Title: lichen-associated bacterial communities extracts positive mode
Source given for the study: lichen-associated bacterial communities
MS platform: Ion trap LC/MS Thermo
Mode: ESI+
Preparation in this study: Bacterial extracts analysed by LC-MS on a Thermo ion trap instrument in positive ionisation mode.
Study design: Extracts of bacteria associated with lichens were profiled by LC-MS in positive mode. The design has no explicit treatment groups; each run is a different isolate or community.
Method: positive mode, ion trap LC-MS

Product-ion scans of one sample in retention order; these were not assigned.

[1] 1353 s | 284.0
mz,intensity
115.0,36
129.4,23
130.1,999
131.2,34
132.0,188
153.1,79
154.9,29
170.1,288
238.7,49
255.7,21
266.9,104

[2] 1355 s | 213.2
mz,intensity
71.9,162
85.5,54
128.6,26
140.0,81
157.8,53
167.9,678
185.0,999
186.0,26
213.0,24

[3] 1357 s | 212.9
mz,intensity
72.0,137
86.0,83
140.0,69
156.7,39
167.1,45
168.0,826
176.9,23
183.9,44
185.0,999
194.9,26
212.9,28

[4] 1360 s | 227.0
mz,intensity
84.5,38
85.9,129
93.1,30
96.1,39
99.9,174
113.4,23
126.8,24
135.9,79
152.8,53
157.1,21
158.8,112
164.1,38
170.2,45
170.9,32
181.0,162
181.9,59
184.3,40
195.1,38
198.2,30
199.0,198
209.1,999
210.0,98
212.9,29
220.8,28
225.5,29
227.1,47

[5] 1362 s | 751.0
mz,intensity
367.2,74
467.1,190
489.6,84
501.4,115
524.1,41
546.6,724
556.6,62
583.2,222
594.4,92
631.9,178
671.0,350
674.8,24
682.7,271
690.2,91
693.2,487
697.8,33
714.2,54
721.6,38
722.4,134
724.3,76
733.3,999
738.9,142
739.5,168
741.0,30
747.5,115

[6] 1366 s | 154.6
mz,intensity
70.4,86
91.0,317
97.0,485
107.9,192
108.8,212
110.5,175
113.8,578
119.5,775
126.8,458
131.7,999
136.3,343
154.5,62

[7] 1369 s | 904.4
mz,intensity
385.4,172
534.1,155
628.9,351
649.0,214
669.9,155
675.1,359
691.2,999
700.6,96
706.5,36
710.1,74
721.1,559
733.4,136
734.4,236
758.2,146
762.3,544
768.7,47
774.0,631
785.5,464
789.1,110
804.5,80
828.4,420
833.3,459
834.8,172
835.6,116
836.6,140
843.9,231
844.8,482
851.3,253
858.9,342
875.1,69
885.1,419

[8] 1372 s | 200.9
mz,intensity
101.1,38
109.1,39
110.8,245
118.9,24
127.1,33
127.8,62
128.7,999
131.0,24
137.1,32
144.9,35
146.7,159
152.9,30
158.0,21
158.7,37
159.6,35
172.5,20
173.3,56
177.3,54
182.9,312
186.0,30
201.1,36

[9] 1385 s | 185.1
mz,intensity
68.8,222
70.8,64
79.1,35
80.9,148
86.9,159
98.3,61
98.9,999

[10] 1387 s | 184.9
mz,intensity
57.0,28
68.1,36
68.9,381
71.1,202
74.4,29
78.9,98
80.3,23
81.0,319
85.5,29
86.9,112
98.8,999
104.7,24
116.5,32
127.6,57
136.5,32

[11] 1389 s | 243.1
mz,intensity
172.1,999
173.0,97
174.0,112
188.6,22
189.4,95
190.3,48
199.9,669
201.0,56
215.3,29
216.1,896
217.1,64
217.9,100
224.1,25
225.6,45
233.5,30
243.2,373

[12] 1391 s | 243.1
mz,intensity
172.1,979
173.0,43
174.2,74
188.5,33
189.4,35
190.2,107
199.2,40
199.9,999
200.9,30
212.5,21
216.1,857
217.0,43
217.8,123
225.0,33
226.9,28
228.9,38
239.1,39
243.3,500
